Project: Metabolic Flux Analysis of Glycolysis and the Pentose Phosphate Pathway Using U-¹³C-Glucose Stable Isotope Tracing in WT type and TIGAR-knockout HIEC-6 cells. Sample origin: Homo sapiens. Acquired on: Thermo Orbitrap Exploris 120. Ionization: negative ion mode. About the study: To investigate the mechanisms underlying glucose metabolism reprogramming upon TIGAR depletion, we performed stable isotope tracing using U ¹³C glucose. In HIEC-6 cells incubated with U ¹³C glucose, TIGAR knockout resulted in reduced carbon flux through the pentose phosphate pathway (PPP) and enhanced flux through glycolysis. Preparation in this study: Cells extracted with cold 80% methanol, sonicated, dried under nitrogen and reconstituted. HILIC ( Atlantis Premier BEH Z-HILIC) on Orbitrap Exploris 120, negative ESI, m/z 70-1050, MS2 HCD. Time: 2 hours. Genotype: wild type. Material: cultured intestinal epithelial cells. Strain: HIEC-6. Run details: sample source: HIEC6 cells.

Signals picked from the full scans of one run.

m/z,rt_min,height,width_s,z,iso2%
387.0446,4.39,2.0e5,3,-,-
249.0163,4.39,3.2e5,8,-,-
216.0990,4.39,3.2e5,2,-,-
119.0170,4.40,9.6e5,3,-,-
116.9725,4.40,8.0e5,4,-,-
668.9525,4.40,2.1e5,5,-,-
118.0510,4.41,1.7e6,2,-,-
833.9574,4.41,2.5e5,11,-,-
938.9475,4.41,2.2e5,2,-,-
236.9712,4.41,1.4e6,14,-,-
143.9914,4.41,4.8e5,9,-,-
85.0043,4.42,3.7e5,6,-,-
190.9860,4.42,2.5e5,14,-,-
74.0247,4.43,4.5e5,7,-,-
141.0207,4.43,4.2e5,2,-,-
191.9838,4.43,7.2e5,13,-,-
335.1477,4.43,2.6e5,5,-,-
203.0285,4.43,2.3e5,4,-,-
118.0510,4.43,1.6e6,2,-,-
85.0295,4.43,2.0e5,6,-,-
156.0278,4.44,5.7e5,1,-,-
119.0170,4.45,1.2e6,4,-,-
89.0244,4.45,5.1e5,6,-,-
141.0133,4.45,2.9e5,2,-,-
200.0565,4.45,2.0e5,5,-,-
208.1190,4.46,3.7e5,5,-,-
648.0463,4.46,3.7e5,2,1,-
195.0509,4.46,2.6e5,1,-,-
730.0493,4.46,2.2e5,2,-,-
221.0307,4.46,8.6e5,4,-,-
223.0280,4.46,6.1e5,8,-,-
290.0882,4.46,5.8e5,5,1,-
402.0370,4.46,5.7e5,2,1,-
566.0433,4.46,4.4e5,2,1,-
484.0402,4.46,4.2e5,2,-,-
238.0309,4.46,3.5e5,2,-,-
754.0105,4.46,2.8e5,2,1,-
672.0074,4.46,2.7e5,2,1,-
194.9058,4.47,1.2e6,2,-,-
171.0387,4.47,1.0e6,1,-,-
320.0340,4.47,6.1e5,2,-,-
261.0527,4.47,4.5e5,2,-,-
109.0406,4.47,3.9e5,1,-,-
170.0435,4.47,3.6e5,2,-,-
100.9336,4.47,3.4e5,1,-,-
159.0023,4.47,3.2e5,2,-,-
185.0544,4.47,2.7e5,1,-,-
189.9656,4.47,2.1e5,3,-,-
499.0954,4.47,1.9e5,1,-,-
88.0404,4.47,1.7e6,2,-,-
106.9808,4.47,1.0e6,1,-,-
89.0244,4.47,8.7e5,7,-,-
196.9943,4.47,6.1e5,2,-,-
215.0649,4.47,5.9e5,1,-,-
154.9474,4.47,5.8e5,2,-,-
172.9579,4.47,3.6e5,3,-,-
203.0285,4.47,3.4e5,2,-,-
178.9837,4.47,2.9e5,2,-,-
83.0251,4.47,2.8e5,14,-,-
188.9839,4.47,2.4e5,2,-,-
417.0923,4.47,2.2e5,2,-,-
250.9846,4.47,1.9e5,2,-,-
256.0915,4.47,9.0e5,1,-,-
335.0895,4.47,7.1e5,2,1,-
570.0883,4.47,2.2e5,1,-,-
577.0593,4.47,2.1e5,2,-,-
298.1296,4.47,2.0e5,9,-,-
332.0899,4.48,1.2e6,2,1,-
257.0755,4.48,6.2e5,1,-,-
413.0531,4.48,5.9e5,2,-,-
487.1781,4.48,5.5e5,2,-,-
555.0773,4.48,3.2e5,2,-,-
303.0810,4.48,3.1e5,1,-,-
495.0562,4.48,2.7e5,2,-,-
488.0849,4.48,2.2e5,1,-,-
258.9870,4.48,1.8e5,1,-,-
106.9808,4.48,1.2e6,2,-,-
667.1511,4.48,2.6e5,4,-,-
251.0633,4.48,2.5e5,2,-,-
78.2786,4.48,2.1e5,1,-,-
212.0289,4.48,1.8e5,6,-,-
421.1375,4.49,7.6e5,2,1,-
295.1023,4.49,3.9e5,4,-,-
275.0319,4.49,2.7e5,2,-,-
753.1978,4.49,2.1e5,3,-,-
645.1702,4.49,7.3e5,4,-,-
98.0247,4.49,3.2e5,5,-,-
262.0006,4.50,5.4e5,4,-,-
147.0686,4.50,4.4e5,4,-,-
82.0298,4.50,4.3e5,4,-,-
589.1886,4.50,3.8e5,2,-,-
99.0564,4.50,3.7e5,3,-,-
73.0295,4.50,2.7e5,2,-,-
839.2458,4.50,1.9e5,2,-,-
101.0720,4.50,1.8e6,2,-,-
395.1160,4.50,1.5e6,4,1,-
84.0455,4.50,1.4e6,3,-,-
154.0622,4.50,1.3e6,5,-,-
349.0461,4.50,3.3e5,2,-,-
107.0251,4.50,2.4e5,2,-,-
503.1442,4.50,2.4e5,4,-,-
200.9973,4.50,2.2e5,2,-,-
331.0219,4.50,2.0e5,2,-,-
146.0590,4.51,1.6e6,3,1,-
115.9207,4.51,1.5e6,2,-,-
182.9867,4.51,1.3e6,2,-,-
244.9739,4.51,1.2e6,4,1,-
817.2663,4.51,1.2e6,2,1,-
125.0357,4.51,9.4e5,4,-,-
237.0915,4.51,8.9e5,12,-,-
201.0710,4.51,7.8e5,3,1,-
99.9496,4.51,7.4e5,2,-,-
985.3168,4.51,7.4e5,2,1,-
347.0506,4.51,6.4e5,3,-,-
348.0485,4.51,6.1e5,3,-,-
493.1199,4.51,5.5e5,2,-,-
494.1173,4.51,5.0e5,3,1,-
329.0870,4.51,3.3e5,5,-,-
164.9761,4.51,3.0e5,1,-,-
757.2395,4.51,2.7e5,2,-,-
671.1952,4.51,2.6e5,3,-,-
707.1740,4.51,2.6e5,1,-,-
132.9235,4.51,2.5e5,3,-,-
830.2211,4.51,2.2e5,1,-,-
78.2786,4.51,2.0e5,2,-,-
314.1102,4.51,1.5e6,4,-,-
203.0866,4.51,1.5e6,4,-,-
563.1671,4.51,1.4e6,3,1,-
330.0243,4.51,3.8e5,2,-,-
661.1709,4.51,2.8e5,2,1,-
829.2219,4.51,2.2e5,1,-,-
875.2241,4.51,2.2e5,1,-,-
895.2240,4.51,2.1e5,3,-,-
516.0996,4.51,1.9e5,2,-,-
101.0720,4.52,1.4e6,2,-,-
731.2182,4.52,1.1e6,2,1,-
477.1191,4.52,8.4e5,4,1,-
899.2693,4.52,6.2e5,2,1,-
101.9338,4.52,3.2e5,2,-,-
981.2712,4.52,2.4e5,2,-,-
646.1735,4.52,2.3e5,4,-,-
150.0172,4.52,1.9e5,4,-,-
243.9761,4.52,1.3e6,4,1,50
335.0949,4.52,4.3e5,4,-,-
813.2211,4.52,4.3e5,3,1,-
585.1482,4.52,2.9e5,4,-,-
417.0981,4.52,2.7e5,4,-,-
112.0517,4.52,2.1e5,40,-,-
205.0175,4.52,3.4e5,3,-,-
261.0026,4.52,3.1e5,5,-,-
199.9863,4.52,2.7e5,4,-,-
309.0681,4.53,6.4e5,5,-,-
727.1733,4.53,4.5e5,4,1,-
809.1766,4.53,2.8e5,2,1,-
286.1021,4.53,1.4e6,2,1,-
203.0205,4.53,9.7e5,5,-,-
559.1222,4.53,7.3e5,4,1,-
159.9392,4.53,7.1e5,5,-,-
322.1132,4.53,6.0e5,5,-,-
641.1255,4.53,4.7e5,2,1,-
114.9493,4.53,4.6e5,8,-,-
499.1011,4.53,4.0e5,3,-,-
249.0469,4.54,6.1e5,6,-,-
391.0711,4.54,5.3e5,4,1,-
473.0740,4.54,4.6e5,4,-,-
331.0500,4.54,4.4e5,4,-,-
637.0804,4.54,3.8e5,3,1,-
581.1041,4.54,3.6e5,2,-,-
723.1284,4.54,3.3e5,3,1,-
663.1070,4.54,2.4e5,2,-,-
805.1310,4.54,2.1e5,2,-,-
495.0562,4.54,4.2e5,4,1,-
257.0755,4.54,2.4e5,2,-,-
499.2184,4.54,2.1e5,5,-,-
413.0530,4.55,6.9e5,4,1,-
555.0772,4.55,4.5e5,3,1,-
659.0621,4.55,2.1e5,2,-,-
577.0593,4.55,3.6e5,3,-,-
743.0449,4.55,3.0e5,3,1,-
719.0835,4.55,2.4e5,3,-,-
825.0475,4.56,2.0e5,3,-,-
114.9341,4.56,5.1e5,5,-,-
178.9838,4.56,1.9e5,4,-,-
272.8832,4.57,8.4e5,2,-,-
633.0354,4.57,4.5e5,3,1,-
134.0472,4.57,2.5e5,14,-,-
306.0265,4.57,2.3e5,6,1,-
387.0261,4.57,1.5e6,4,-,-
117.9287,4.57,1.4e6,3,-,-
142.0203,4.57,9.4e5,4,-,-
236.9528,4.57,9.0e5,2,1,-
195.9058,4.57,8.7e5,2,1,-
481.9828,4.57,5.9e5,4,-,-
317.9768,4.57,5.3e5,12,-,-
172.9579,4.57,5.2e5,3,-,-
314.9302,4.57,4.9e5,2,1,-
118.9269,4.57,3.6e5,3,-,-
146.9659,4.57,3.2e5,2,-,-
192.9114,4.57,3.0e5,2,-,-
738.9996,4.57,2.5e5,3,1,-
176.8953,4.57,2.5e5,2,-,-
410.9873,4.57,2.3e5,4,-,-
232.9247,4.57,2.3e5,3,-,-
143.0212,4.57,2.0e5,8,-,-
218.9423,4.57,2.0e5,2,-,-
134.8947,4.57,1.9e5,3,-,-
195.0510,4.57,8.5e5,4,-,-
399.9796,4.57,4.9e5,5,1,-
196.9943,4.57,4.2e5,5,-,-
656.9965,4.57,3.9e5,3,1,-
480.9851,4.57,3.0e5,4,-,-
574.9933,4.57,2.9e5,4,1,-
509.0219,4.57,2.0e5,3,-,-
160.9355,4.58,1.5e6,2,-,-
469.0292,4.58,8.6e5,4,1,-
154.9474,4.58,7.9e5,4,-,-
551.0324,4.58,7.1e5,4,-,-
398.9819,4.58,2.7e5,5,-,-
223.0200,4.58,1.6e6,7,1,5
173.0931,4.58,5.5e5,1,-,-
316.9789,4.58,2.0e5,6,-,-
388.0296,4.58,2.0e5,5,-,-
128.0354,4.59,1.7e6,2,-,-
160.9360,4.59,1.2e6,1,-,-
109.0408,4.59,8.6e5,4,-,-
159.9392,4.59,7.7e5,3,-,-
119.0170,4.59,4.7e5,7,-,-
135.0299,4.59,9.7e5,1,-,-
75.0088,4.59,3.2e5,5,-,-
253.1445,4.59,2.4e5,5,-,-
645.0142,4.59,2.3e5,4,-,-
164.0386,4.60,4.8e5,1,-,-
832.0964,4.60,2.5e5,3,-,-
322.1133,4.60,2.4e5,2,-,-
203.0285,4.60,2.0e5,6,-,-
89.0244,4.60,1.2e6,5,-,-
113.0356,4.60,6.2e5,1,-,-
209.1547,4.60,4.3e5,6,1,-
563.0111,4.60,4.0e5,4,1,-
644.1290,4.60,3.5e5,4,-,-
139.0434,4.60,3.3e5,6,-,-
168.0431,4.60,3.1e5,1,-,-
402.1647,4.61,1.1e6,2,1,-
135.0299,4.61,1.0e6,3,-,-
399.0050,4.61,3.4e5,4,-,-
195.0510,4.61,1.5e6,4,1,-
114.0197,4.61,8.9e5,1,-,-
152.9958,4.61,8.7e5,3,-,-
562.1259,4.61,5.6e5,3,1,-
216.0990,4.61,4.7e5,3,1,-
319.0910,4.61,4.0e5,3,-,-
375.1538,4.61,2.3e5,2,-,-
253.0094,4.61,2.3e5,3,-,-
243.0769,4.61,1.9e5,3,-,-
398.1197,4.61,1.8e6,3,1,-
480.1228,4.61,7.8e5,3,1,-
171.0064,4.61,7.6e5,3,-,-
573.2196,4.61,7.6e5,2,1,-
165.0404,4.61,7.0e5,4,-,-
655.2227,4.61,5.7e5,2,1,-
78.9590,4.61,4.5e5,3,-,-
168.0431,4.61,4.2e5,2,-,-
245.0901,4.61,3.6e5,2,-,-
819.2288,4.61,3.4e5,2,1,-
356.0398,4.61,3.1e5,3,1,50
656.1080,4.61,2.8e5,2,1,-
292.0722,4.61,2.7e5,3,-,-
197.0221,4.61,2.5e5,3,-,-
257.0432,4.61,2.3e5,3,-,-
238.9688,4.61,2.1e5,12,-,-
299.1016,4.61,2.0e5,3,-,-
175.0724,4.61,2.0e5,2,-,-
299.0972,4.62,1.4e6,2,1,-
737.2258,4.62,7.5e5,2,1,-
388.1491,4.62,4.9e5,2,-,-
481.0081,4.62,4.6e5,4,1,-
384.1719,4.62,3.9e5,2,1,-
288.1201,4.62,3.8e5,2,-,-
95.0251,4.62,3.7e5,2,-,-
234.9989,4.62,3.7e5,4,-,-
102.0561,4.62,3.0e5,3,-,-
293.1757,4.62,2.4e5,4,-,-
324.0831,4.62,2.3e5,3,-,-
178.0721,4.62,2.0e5,4,-,-
433.0552,4.62,2.0e5,2,-,-
574.1047,4.62,1.9e5,2,-,-
912.3253,4.62,1.9e5,2,1,-
285.0817,4.62,4.4e5,2,-,-
228.0643,4.62,2.5e5,2,-,-
213.0493,4.62,2.4e5,3,-,-
170.0572,4.62,2.1e5,5,-,-
127.0513,4.63,1.3e6,2,-,-
189.0128,4.63,9.9e5,1,-,-
361.1381,4.63,9.8e5,2,1,-
186.0383,4.63,8.4e5,1,-,-
245.0755,4.63,8.4e5,3,1,-
85.0043,4.63,3.5e5,10,-,-
216.0238,4.63,2.7e5,5,-,-
154.0622,4.64,1.4e6,2,-,-
144.0278,4.64,4.1e5,4,-,-
72.0091,4.65,9.0e5,2,-,-
281.0868,4.65,3.7e5,3,1,-
446.1516,4.65,2.5e5,4,1,-
234.0700,4.65,2.8e5,3,-,-
350.0445,4.66,4.3e5,5,-,-
477.0691,4.66,2.7e5,3,-,-
161.9356,4.66,1.9e5,7,-,-
432.0477,4.66,4.1e5,5,-,-
100.9336,4.66,3.7e5,4,-,-
458.1918,4.66,2.4e5,3,-,-
107.0454,4.66,2.3e5,3,-,-
559.0722,4.66,2.2e5,3,-,-
163.9910,4.66,2.1e5,3,-,-
117.9287,4.66,1.4e6,2,-,-
160.9355,4.66,1.4e6,2,-,-
114.9493,4.66,6.2e5,8,-,-
161.9940,4.66,5.1e5,4,-,-
220.9740,4.66,3.3e5,4,-,-
159.9392,4.67,8.4e5,5,-,-
142.9250,4.67,3.3e5,7,-,-
219.9761,4.67,3.2e5,5,-,-
514.0506,4.67,3.1e5,5,-,-
115.9207,4.67,2.9e5,3,-,-
112.9856,4.67,1.9e5,22,-,-
172.9579,4.67,4.8e5,5,-,-
144.9441,4.67,2.6e5,3,-,-
596.0538,4.68,3.0e5,4,-,-
268.0415,4.68,2.8e5,4,-,-
159.9392,4.68,7.8e5,4,-,-
98.9491,4.68,2.9e5,20,-,-
232.9247,4.68,1.9e5,4,-,-
114.9341,4.69,8.6e5,3,-,-
192.9114,4.69,7.3e5,3,-,-
314.9302,4.69,3.3e5,3,1,-
160.9355,4.69,1.4e6,2,-,-
236.9528,4.69,9.1e5,4,-,-
99.9258,4.69,4.8e5,7,-,-
273.8831,4.69,3.8e5,3,1,-
272.8832,4.70,1.7e6,4,-,-
146.9660,4.70,2.8e5,3,-,-
196.9026,4.70,2.6e5,4,1,-
574.9935,4.70,2.3e5,3,1,-
177.9031,4.70,2.1e5,4,-,-
176.8953,4.70,5.9e5,3,-,-
118.9269,4.70,5.3e5,5,-,-
633.0354,4.70,2.8e5,4,1,-
304.9790,4.70,2.3e5,4,1,-
218.9422,4.70,1.9e5,3,-,-
410.9872,4.71,2.0e5,3,-,-
114.9341,4.71,8.9e5,2,-,-
238.9128,4.71,4.0e5,5,-,-
154.0985,4.71,4.0e5,1,-,-
278.9813,4.71,1.0e6,2,-,-
215.0329,4.71,6.3e5,2,-,-
180.0778,4.71,3.1e5,1,-,-
87.0087,4.71,2.1e5,3,-,-
199.0722,4.72,5.6e5,1,-,-
161.0456,4.72,5.6e5,2,-,-
544.1113,4.72,3.1e5,2,-,-
308.0987,4.72,2.4e5,3,-,-
566.0933,4.72,2.3e5,2,-,-
626.1146,4.72,2.1e5,2,-,-
343.1235,4.73,1.7e6,2,1,-
239.0772,4.73,6.0e5,2,-,-
462.1082,4.73,5.1e5,3,1,-
402.0870,4.73,4.3e5,2,-,-
484.0901,4.73,4.0e5,2,-,-
708.1179,4.73,2.1e5,1,-,-
238.0809,4.73,1.0e6,5,-,-
114.9493,4.73,6.3e5,9,-,-
320.0840,4.73,6.0e5,5,-,-
334.0353,4.73,4.6e5,6,-,-
701.1964,4.73,4.3e5,3,-,-
384.1501,4.73,2.4e5,2,-,-
168.9894,4.74,6.7e5,11,-,-
274.0576,4.74,4.9e5,5,-,-
858.2809,4.74,3.4e5,3,-,-
641.1749,4.74,1.9e5,2,-,-
332.0398,4.74,1.1e6,6,-,-
619.1933,4.74,8.1e5,4,-,-
380.1051,4.74,7.2e5,5,-,-
492.1236,4.74,5.3e5,2,-,-
356.0166,4.74,2.2e5,2,-,-
215.8836,4.75,4.1e5,2,-,-
113.0720,4.75,3.0e5,4,-,-
109.0408,4.75,2.4e5,3,-,-
702.1991,4.75,2.1e5,1,-,-
777.2813,4.75,2.0e5,3,-,-
933.3634,4.75,9.0e5,2,1,-
254.0238,4.75,4.7e5,2,-,-
155.0826,4.75,4.6e5,3,-,-
728.2131,4.75,3.1e5,2,1,-
511.1069,4.75,2.7e5,2,-,-
471.1609,4.75,2.5e5,3,-,-
856.3279,4.75,1.1e6,2,-,-
199.0855,4.75,7.5e5,3,-,-
280.0030,4.75,7.4e5,2,-,-
333.0377,4.75,6.0e5,4,-,-
171.0775,4.75,3.3e5,3,-,-
607.1230,4.75,2.9e5,3,-,-
